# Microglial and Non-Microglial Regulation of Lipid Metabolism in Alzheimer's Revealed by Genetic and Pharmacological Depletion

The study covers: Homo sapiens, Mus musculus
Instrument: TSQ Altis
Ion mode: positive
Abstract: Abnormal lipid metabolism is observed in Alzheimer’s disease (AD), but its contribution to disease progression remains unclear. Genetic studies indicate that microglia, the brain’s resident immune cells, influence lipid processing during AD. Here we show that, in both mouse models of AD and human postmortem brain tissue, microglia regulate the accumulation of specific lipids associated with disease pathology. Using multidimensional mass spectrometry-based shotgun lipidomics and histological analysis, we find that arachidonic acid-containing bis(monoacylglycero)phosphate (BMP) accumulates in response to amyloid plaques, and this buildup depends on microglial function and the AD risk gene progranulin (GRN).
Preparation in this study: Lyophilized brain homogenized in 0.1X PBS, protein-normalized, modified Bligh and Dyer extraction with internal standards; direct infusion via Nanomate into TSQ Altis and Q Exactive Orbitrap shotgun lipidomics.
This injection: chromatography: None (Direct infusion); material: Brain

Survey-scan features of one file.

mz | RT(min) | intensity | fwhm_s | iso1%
647.8 | 5.59 | 2.3e5 | 10 | -
993.2 | 5.59 | 2.3e5 | 10 | -
961.2 | 5.59 | 1.9e5 | 7 | -
617.7 | 5.60 | 2.6e5 | 28 | -
881.2 | 5.60 | 2.5e5 | 11 | -
892.9 | 5.60 | 2.4e5 | 18 | -
710.0 | 5.62 | 2.7e5 | 13 | -
927.8 | 5.62 | 2.6e5 | 7 | -
728.1 | 5.62 | 2.3e5 | 9 | -
997.7 | 5.62 | 1.8e5 | 8 | -
968.9 | 5.62 | 1.6e5 | 5 | -
961.6 | 5.63 | 2.7e5 | 42 | -
906.0 | 5.63 | 2.0e5 | 6 | -
702.0 | 5.63 | 1.9e5 | 10 | -
982.0 | 5.63 | 1.7e5 | 8 | 90
697.8 | 5.64 | 2.6e5 | 6 | -
618.5 | 5.64 | 2.6e5 | 16 | -
616.2 | 5.64 | 2.2e5 | 17 | -
966.9 | 5.64 | 1.9e5 | 6 | -
641.1 | 5.64 | 1.9e5 | 3 | -
670.6 | 5.66 | 2.7e5 | 6 | -
979.5 | 5.66 | 2.6e5 | 41 | -
705.8 | 5.66 | 2.3e5 | 16 | -
996.9 | 5.66 | 2.2e5 | 4 | -
613.9 | 5.66 | 2.1e5 | 24 | -
656.2 | 5.66 | 2.0e5 | 17 | -
915.2 | 5.67 | 2.7e5 | 4 | -
969.4 | 5.67 | 2.0e5 | 5 | -
933.8 | 5.68 | 2.8e5 | 13 | -
729.3 | 5.68 | 2.6e5 | 15 | -
758.2 | 5.68 | 2.3e5 | 6 | -
716.9 | 5.68 | 2.0e5 | 10 | -
627.7 | 5.68 | 1.8e5 | 17 | -
720.0 | 5.68 | 1.4e5 | 6 | -
674.0 | 5.70 | 2.8e5 | 17 | -
994.6 | 5.70 | 2.7e5 | 61 | -
867.0 | 5.70 | 2.6e5 | 26 | -
630.4 | 5.70 | 2.5e5 | 67 | -
976.9 | 5.70 | 2.5e5 | 8 | -
703.3 | 5.70 | 2.5e5 | 21 | -
626.7 | 5.70 | 2.4e5 | 20 | -
704.6 | 5.70 | 2.4e5 | 50 | -
637.6 | 5.71 | 2.5e5 | 12 | -
917.6 | 5.71 | 2.5e5 | 15 | -
998.8 | 5.71 | 2.2e5 | 7 | -
662.1 | 5.71 | 2.0e5 | 10 | -
658.1 | 5.71 | 1.7e5 | 6 | -
726.2 | 5.72 | 2.7e5 | 5 | -
890.0 | 5.72 | 2.5e5 | 9 | 86
623.4 | 5.72 | 2.5e5 | 10 | -
674.6 | 5.72 | 2.4e5 | 11 | -
919.6 | 5.72 | 2.2e5 | 6 | -
983.8 | 5.72 | 2.2e5 | 9 | -
675.6 | 5.74 | 2.8e5 | 22 | -
908.2 | 5.74 | 2.6e5 | 24 | -
937.9 | 5.74 | 2.5e5 | 9 | -
933.3 | 5.74 | 2.5e5 | 9 | -
957.3 | 5.74 | 2.4e5 | 12 | -
660.0 | 5.74 | 2.3e5 | 10 | -
678.0 | 5.74 | 2.1e5 | 7 | -
923.1 | 5.74 | 2.1e5 | 7 | -
701.1 | 5.74 | 2.0e5 | 10 | -
663.0 | 5.74 | 1.9e5 | 10 | -
657.5 | 5.75 | 2.6e5 | 38 | -
603.9 | 5.75 | 2.1e5 | 10 | -
899.7 | 5.76 | 2.8e5 | 20 | -
958.7 | 5.76 | 2.8e5 | 18 | -
639.9 | 5.76 | 2.7e5 | 9 | -
968.3 | 5.76 | 2.7e5 | 15 | -
641.4 | 5.76 | 2.7e5 | 30 | -
991.4 | 5.76 | 2.7e5 | 19 | -
937.0 | 5.76 | 2.4e5 | 13 | -
610.9 | 5.76 | 2.3e5 | 22 | -
982.9 | 5.76 | 2.2e5 | 7 | -
717.6 | 5.76 | 1.5e5 | 5 | -
927.6 | 5.78 | 2.8e5 | 66 | -
988.5 | 5.78 | 2.8e5 | 328 | -
921.0 | 5.78 | 2.5e5 | 14 | -
987.1 | 5.78 | 1.8e5 | 6 | -
702.9 | 5.78 | 1.5e5 | 10 | -
745.0 | 5.79 | 2.5e5 | 6 | -
904.9 | 5.79 | 2.4e5 | 8 | -
728.5 | 5.79 | 2.4e5 | 9 | -
910.9 | 5.79 | 2.4e5 | 8 | -
717.2 | 5.79 | 2.2e5 | 10 | -
967.1 | 5.79 | 2.2e5 | 5 | -
671.2 | 5.79 | 2.2e5 | 14 | -
684.0 | 5.79 | 1.8e5 | 5 | -
618.0 | 5.79 | 1.5e5 | 11 | -
630.6 | 5.80 | 2.7e5 | 9 | -
950.3 | 5.80 | 2.6e5 | 7 | -
691.8 | 5.80 | 2.4e5 | 10 | -
653.7 | 5.80 | 2.2e5 | 10 | -
932.9 | 5.80 | 2.1e5 | 5 | -
955.0 | 5.80 | 1.4e5 | 6 | -
663.5 | 5.83 | 2.6e5 | 10 | -
611.5 | 5.83 | 2.5e5 | 34 | -
874.8 | 5.83 | 2.1e5 | 4 | -
677.1 | 5.83 | 2.0e5 | 17 | -
879.3 | 5.85 | 2.8e5 | 7 | -
629.7 | 5.85 | 2.5e5 | 6 | -
688.3 | 5.85 | 2.1e5 | 12 | -
991.1 | 5.85 | 2.0e5 | 5 | -
674.8 | 5.85 | 1.9e5 | 6 | -
997.1 | 5.85 | 1.8e5 | 7 | -
942.9 | 5.86 | 2.3e5 | 10 | -
642.3 | 5.86 | 2.3e5 | 13 | -
610.4 | 5.86 | 2.3e5 | 13 | -
907.1 | 5.86 | 2.2e5 | 5 | -
950.9 | 5.86 | 2.1e5 | 6 | -
678.1 | 5.86 | 1.9e5 | 15 | -
655.7 | 5.87 | 2.6e5 | 22 | -
625.7 | 5.87 | 2.5e5 | 10 | -
960.9 | 5.87 | 2.4e5 | 18 | -
672.7 | 5.87 | 2.3e5 | 24 | -
984.1 | 5.87 | 1.8e5 | 5 | -
665.9 | 5.87 | 1.7e5 | 9 | -
898.0 | 5.87 | 1.6e5 | 4 | -
602.4 | 5.89 | 2.7e5 | 52 | -
980.3 | 5.89 | 2.7e5 | 31 | -
662.6 | 5.89 | 2.4e5 | 40 | -
620.3 | 5.89 | 2.4e5 | 16 | -
988.9 | 5.89 | 2.4e5 | 10 | 84
623.0 | 5.89 | 2.3e5 | 14 | -
665.2 | 5.89 | 2.1e5 | 10 | -
677.6 | 5.89 | 2.0e5 | 10 | -
939.6 | 5.90 | 2.6e5 | 7 | 82
640.2 | 5.90 | 2.4e5 | 11 | -
977.0 | 5.90 | 2.1e5 | 3 | -
709.2 | 5.90 | 1.9e5 | 20 | -
634.0 | 5.90 | 1.8e5 | 5 | -
726.0 | 5.91 | 2.8e5 | 9 | -
732.8 | 5.91 | 2.2e5 | 7 | -
678.5 | 5.91 | 2.1e5 | 17 | -
620.0 | 5.91 | 2.1e5 | 10 | -
889.0 | 5.91 | 1.6e5 | 9 | -
613.4 | 5.93 | 2.7e5 | 29 | -
960.4 | 5.94 | 2.7e5 | 38 | -
903.2 | 5.94 | 2.6e5 | 4 | -
732.2 | 5.94 | 2.5e5 | 5 | -
699.3 | 5.94 | 2.5e5 | 7 | -
689.2 | 5.94 | 2.1e5 | 11 | -
688.0 | 5.94 | 2.0e5 | 5 | -
928.1 | 5.95 | 2.7e5 | 13 | -
926.6 | 5.95 | 2.7e5 | 36 | -
612.9 | 5.95 | 2.4e5 | 10 | -
608.7 | 5.95 | 1.9e5 | 15 | -
607.8 | 5.95 | 1.8e5 | 6 | -
955.1 | 5.95 | 1.6e5 | 3 | -
889.8 | 5.97 | 2.7e5 | 5 | -
950.1 | 5.97 | 2.6e5 | 3 | -
920.1 | 5.97 | 2.5e5 | 13 | -
933.6 | 5.97 | 2.4e5 | 15 | -
916.9 | 5.97 | 2.2e5 | 13 | -
938.8 | 5.97 | 2.1e5 | 5 | -
865.9 | 5.97 | 1.8e5 | 6 | -
701.8 | 5.98 | 2.3e5 | 6 | -
903.8 | 5.98 | 2.2e5 | 7 | -
959.5 | 5.99 | 2.8e5 | 318 | -
608.3 | 5.99 | 2.4e5 | 32 | -
970.0 | 5.99 | 2.4e5 | 11 | -
664.6 | 5.99 | 2.4e5 | 35 | -
974.0 | 5.99 | 2.3e5 | 17 | -
673.1 | 5.99 | 2.2e5 | 18 | 64
657.8 | 5.99 | 2.0e5 | 21 | -
705.1 | 5.99 | 1.8e5 | 7 | -
669.0 | 6.01 | 2.7e5 | 17 | -
685.5 | 6.01 | 2.7e5 | 20 | -
660.6 | 6.01 | 2.7e5 | 51 | -
872.0 | 6.01 | 2.3e5 | 6 | -
923.0 | 6.01 | 2.2e5 | 18 | -
965.0 | 6.01 | 2.0e5 | 10 | -
659.0 | 6.01 | 2.0e5 | 6 | -
628.1 | 6.01 | 1.8e5 | 10 | -
918.3 | 6.02 | 2.6e5 | 23 | -
643.8 | 6.02 | 2.5e5 | 42 | -
981.1 | 6.02 | 2.4e5 | 7 | -
686.2 | 6.02 | 2.4e5 | 11 | -
995.9 | 6.02 | 2.2e5 | 23 | -
977.8 | 6.02 | 2.0e5 | 9 | -
934.7 | 6.03 | 2.8e5 | 13 | -
604.8 | 6.03 | 2.7e5 | 14 | -
986.5 | 6.03 | 2.7e5 | 15 | -
981.9 | 6.03 | 2.4e5 | 7 | -
942.2 | 6.05 | 2.7e5 | 5 | -
975.8 | 6.05 | 2.3e5 | 16 | -
634.1 | 6.05 | 2.1e5 | 8 | -
731.6 | 6.06 | 2.6e5 | 18 | -
645.5 | 6.06 | 2.6e5 | 17 | -
650.5 | 6.06 | 2.5e5 | 18 | -
648.1 | 6.06 | 2.4e5 | 9 | -
969.2 | 6.06 | 1.9e5 | 14 | -
654.9 | 6.07 | 2.6e5 | 18 | -
634.8 | 6.07 | 2.5e5 | 25 | -
954.0 | 6.07 | 2.5e5 | 8 | -
927.2 | 6.07 | 2.2e5 | 8 | -
689.0 | 6.07 | 2.2e5 | 9 | -
892.8 | 6.07 | 2.0e5 | 7 | -
627.7 | 6.09 | 2.5e5 | 14 | -
663.3 | 6.09 | 2.4e5 | 19 | -
857.1 | 6.09 | 2.3e5 | 10 | -
883.9 | 6.09 | 1.6e5 | 6 | -
960.7 | 6.10 | 2.5e5 | 11 | -
873.3 | 6.10 | 2.4e5 | 20 | -
637.8 | 6.10 | 2.4e5 | 31 | -
970.4 | 6.10 | 2.3e5 | 6 | -
721.0 | 6.10 | 1.9e5 | 11 | -
714.3 | 6.13 | 2.6e5 | 33 | -
676.5 | 6.13 | 2.4e5 | 30 | -
772.2 | 6.13 | 2.3e5 | 5 | -
990.0 | 6.13 | 2.3e5 | 6 | 91
617.3 | 6.13 | 2.0e5 | 6 | -
670.8 | 6.13 | 1.9e5 | 10 | -
690.1 | 6.13 | 1.6e5 | 5 | -
926.7 | 6.14 | 2.7e5 | 8 | -
952.0 | 6.14 | 2.6e5 | 9 | -
893.8 | 6.14 | 2.6e5 | 11 | -
667.4 | 6.14 | 2.5e5 | 25 | -
720.6 | 6.14 | 2.5e5 | 22 | -
983.8 | 6.14 | 2.4e5 | 6 | -
961.8 | 6.14 | 2.3e5 | 12 | -
732.3 | 6.14 | 2.2e5 | 6 | -
926.0 | 6.14 | 1.9e5 | 8 | -
934.9 | 6.14 | 1.9e5 | 14 | -
702.9 | 6.15 | 2.5e5 | 6 | -
670.1 | 6.15 | 2.4e5 | 9 | -
714.8 | 6.15 | 2.3e5 | 22 | -
716.6 | 6.15 | 2.2e5 | 45 | -
992.8 | 6.15 | 2.2e5 | 19 | -
886.1 | 6.15 | 2.2e5 | 6 | -
968.1 | 6.15 | 2.1e5 | 5 | -
963.2 | 6.15 | 1.9e5 | 14 | -
623.4 | 6.17 | 2.4e5 | 17 | -
605.8 | 6.18 | 2.8e5 | 6 | -
663.7 | 6.18 | 2.3e5 | 7 | -
677.6 | 6.18 | 2.3e5 | 36 | -
640.7 | 6.18 | 2.3e5 | 6 | -
668.7 | 6.18 | 2.2e5 | 8 | -
620.0 | 6.18 | 2.2e5 | 9 | -
929.1 | 6.18 | 2.1e5 | 18 | -
978.2 | 6.18 | 2.1e5 | 8 | -
758.0 | 6.18 | 1.7e5 | 10 | -
689.5 | 6.19 | 2.2e5 | 10 | -
612.0 | 6.19 | 2.0e5 | 34 | -
932.2 | 6.19 | 2.0e5 | 7 | -
701.9 | 6.19 | 1.9e5 | 12 | -
732.6 | 6.21 | 2.7e5 | 26 | -
729.8 | 6.21 | 2.7e5 | 14 | -
706.6 | 6.21 | 2.6e5 | 22 | -
688.6 | 6.21 | 2.5e5 | 14 | -
984.2 | 6.21 | 2.5e5 | 15 | -
615.8 | 6.21 | 2.4e5 | 10 | -
856.9 | 6.21 | 2.1e5 | 6 | -
962.2 | 6.21 | 2.0e5 | 3 | -
957.1 | 6.22 | 2.7e5 | 9 | -
941.9 | 6.22 | 2.1e5 | 4 | -
972.9 | 6.22 | 2.1e5 | 18 | -
805.9 | 6.22 | 2.0e5 | 4 | -
915.1 | 6.22 | 2.0e5 | 14 | -
618.5 | 6.22 | 1.7e5 | 13 | -
685.6 | 6.23 | 2.5e5 | 18 | -
906.0 | 6.23 | 2.5e5 | 9 | -
717.7 | 6.25 | 2.5e5 | 38 | -
744.0 | 6.25 | 2.3e5 | 14 | -
878.9 | 6.25 | 2.2e5 | 10 | -
608.7 | 6.25 | 1.9e5 | 9 | -
908.1 | 6.26 | 2.9e5 | 6 | -
626.7 | 6.26 | 1.9e5 | 12 | -
949.0 | 6.26 | 1.9e5 | 6 | -
636.9 | 6.27 | 2.6e5 | 7 | -
731.3 | 6.27 | 2.4e5 | 8 | -
871.0 | 6.27 | 2.3e5 | 6 | -
729.2 | 6.27 | 2.3e5 | 28 | -
676.6 | 6.27 | 2.3e5 | 29 | -
624.5 | 6.27 | 2.1e5 | 19 | -
939.7 | 6.27 | 2.0e5 | 7 | -
988.8 | 6.27 | 1.8e5 | 11 | -
665.1 | 6.27 | 1.3e5 | 6 | -
699.9 | 6.29 | 2.4e5 | 15 | -
996.9 | 6.29 | 2.0e5 | 42 | -
720.0 | 6.29 | 1.9e5 | 17 | -
732.0 | 6.29 | 1.9e5 | 5 | -
719.1 | 6.29 | 1.6e5 | 6 | -
602.1 | 6.30 | 2.6e5 | 13 | -
676.3 | 6.30 | 2.2e5 | 16 | -
940.2 | 6.30 | 1.9e5 | 5 | -
974.0 | 6.30 | 1.3e5 | 6 | -
675.0 | 6.31 | 2.1e5 | 12 | -
913.0 | 6.33 | 2.8e5 | 5 | -
988.0 | 6.33 | 2.1e5 | 19 | -
726.9 | 6.33 | 1.8e5 | 4 | -
942.3 | 6.34 | 2.4e5 | 9 | -
627.7 | 6.34 | 2.3e5 | 8 | -
677.1 | 6.34 | 2.1e5 | 15 | -
858.0 | 6.35 | 2.7e5 | 18 | -
667.2 | 6.35 | 2.6e5 | 32 | -
698.8 | 6.35 | 2.5e5 | 21 | -
994.8 | 6.35 | 2.5e5 | 6 | -
684.9 | 6.35 | 2.5e5 | 5 | -
630.1 | 6.35 | 2.0e5 | 6 | -
974.9 | 6.35 | 1.7e5 | 4 | -
910.1 | 6.37 | 2.8e5 | 10 | -
997.8 | 6.37 | 2.7e5 | 19 | -
620.3 | 6.37 | 2.3e5 | 7 | -
704.1 | 6.37 | 2.3e5 | 11 | -
709.7 | 6.37 | 2.2e5 | 5 | -
933.4 | 6.38 | 2.7e5 | 39 | -
725.8 | 6.38 | 2.7e5 | 7 | -
633.8 | 6.38 | 2.1e5 | 11 | -
642.2 | 6.39 | 2.7e5 | 6 | -
981.9 | 6.39 | 2.2e5 | 10 | -
977.8 | 6.39 | 2.1e5 | 7 | -
981.2 | 6.39 | 2.1e5 | 5 | -
667.9 | 6.39 | 2.0e5 | 14 | -
688.1 | 6.39 | 2.0e5 | 13 | -
752.0 | 6.39 | 1.7e5 | 7 | -
660.9 | 6.41 | 2.6e5 | 20 | -
660.0 | 6.41 | 2.6e5 | 16 | -
905.5 | 6.41 | 2.5e5 | 23 | -
920.0 | 6.41 | 2.4e5 | 14 | -
662.6 | 6.41 | 2.3e5 | 21 | -
627.3 | 6.41 | 2.1e5 | 20 | -
956.0 | 6.41 | 2.0e5 | 15 | -
959.1 | 6.42 | 2.1e5 | 11 | -
664.3 | 6.43 | 2.4e5 | 18 | -
635.0 | 6.43 | 2.3e5 | 14 | -
990.0 | 6.43 | 1.9e5 | 6 | -
608.9 | 6.45 | 2.6e5 | 12 | -
689.9 | 6.45 | 2.4e5 | 25 | -
991.8 | 6.45 | 2.1e5 | 8 | -
717.2 | 6.46 | 2.7e5 | 15 | -
667.7 | 6.46 | 2.7e5 | 6 | -
625.0 | 6.46 | 2.4e5 | 12 | -
706.1 | 6.46 | 2.4e5 | 6 | -
613.0 | 6.46 | 2.3e5 | 6 | -
960.9 | 6.46 | 1.7e5 | 5 | -
893.8 | 6.47 | 2.6e5 | 19 | -
600.9 | 6.47 | 2.5e5 | 17 | -
626.8 | 6.47 | 2.1e5 | 10 | -
631.0 | 6.47 | 2.1e5 | 5 | -
622.9 | 6.47 | 2.0e5 | 22 | -
750.8 | 6.49 | 2.1e5 | 8 | -
950.9 | 6.49 | 2.0e5 | 10 | -
613.9 | 6.49 | 2.0e5 | 7 | -
919.5 | 6.50 | 2.8e5 | 30 | -
646.0 | 6.50 | 2.4e5 | 32 | -
647.1 | 6.50 | 2.3e5 | 5 | -
611.8 | 6.50 | 2.0e5 | 19 | -
619.9 | 6.50 | 1.8e5 | 6 | -
609.8 | 6.51 | 2.8e5 | 5 | -
624.5 | 6.51 | 2.7e5 | 10 | -
943.9 | 6.51 | 2.6e5 | 6 | -
644.4 | 6.51 | 2.5e5 | 19 | -
978.2 | 6.51 | 2.4e5 | 6 | -
617.4 | 6.53 | 2.6e5 | 34 | -
963.2 | 6.53 | 2.5e5 | 4 | -
647.8 | 6.53 | 2.3e5 | 18 | -
730.2 | 6.53 | 2.2e5 | 10 | -
671.0 | 6.53 | 1.8e5 | 7 | -
626.1 | 6.54 | 2.5e5 | 16 | -
899.7 | 6.54 | 2.2e5 | 7 | -
665.7 | 6.54 | 2.2e5 | 6 | -
898.9 | 6.54 | 1.7e5 | 6 | 88
876.0 | 6.54 | 1.4e5 | 5 | -
675.6 | 6.55 | 2.7e5 | 6 | -
715.6 | 6.55 | 2.5e5 | 22 | -
914.9 | 6.55 | 2.2e5 | 4 | -
949.1 | 6.55 | 2.1e5 | 10 | -
970.1 | 6.55 | 2.1e5 | 12 | -
732.0 | 6.55 | 1.9e5 | 7 | -
975.1 | 6.55 | 1.8e5 | 12 | -
639.0 | 6.57 | 2.5e5 | 8 | -
674.9 | 6.57 | 2.3e5 | 7 | -
650.0 | 6.57 | 2.1e5 | 7 | -
645.7 | 6.57 | 2.0e5 | 6 | -
972.9 | 6.57 | 1.8e5 | 10 | -
885.7 | 6.58 | 2.8e5 | 5 | -
708.9 | 6.58 | 2.3e5 | 6 | -
869.8 | 6.59 | 2.7e5 | 6 | -
904.8 | 6.59 | 2.6e5 | 11 | -
921.2 | 6.59 | 2.3e5 | 13 | -
707.8 | 6.59 | 2.2e5 | 11 | -
633.0 | 6.59 | 2.1e5 | 10 | -
659.2 | 6.59 | 2.0e5 | 7 | -
995.0 | 6.59 | 1.9e5 | 10 | -
701.1 | 6.59 | 1.7e5 | 6 | -
964.9 | 6.59 | 1.6e5 | 6 | -
887.1 | 6.61 | 2.9e5 | 4 | -
652.8 | 6.61 | 2.8e5 | 9 | -
615.4 | 6.61 | 2.8e5 | 31 | -
689.5 | 6.61 | 2.8e5 | 24 | -
881.3 | 6.61 | 2.7e5 | 3 | -
758.8 | 6.61 | 2.7e5 | 7 | -
786.0 | 6.61 | 2.6e5 | 10 | -
685.8 | 6.61 | 2.6e5 | 12 | -
629.1 | 6.61 | 2.6e5 | 21 | -
975.5 | 6.61 | 2.4e5 | 35 | -
613.5 | 6.61 | 2.2e5 | 31 | -
979.2 | 6.61 | 2.1e5 | 5 | -
897.9 | 6.61 | 1.7e5 | 4 | -
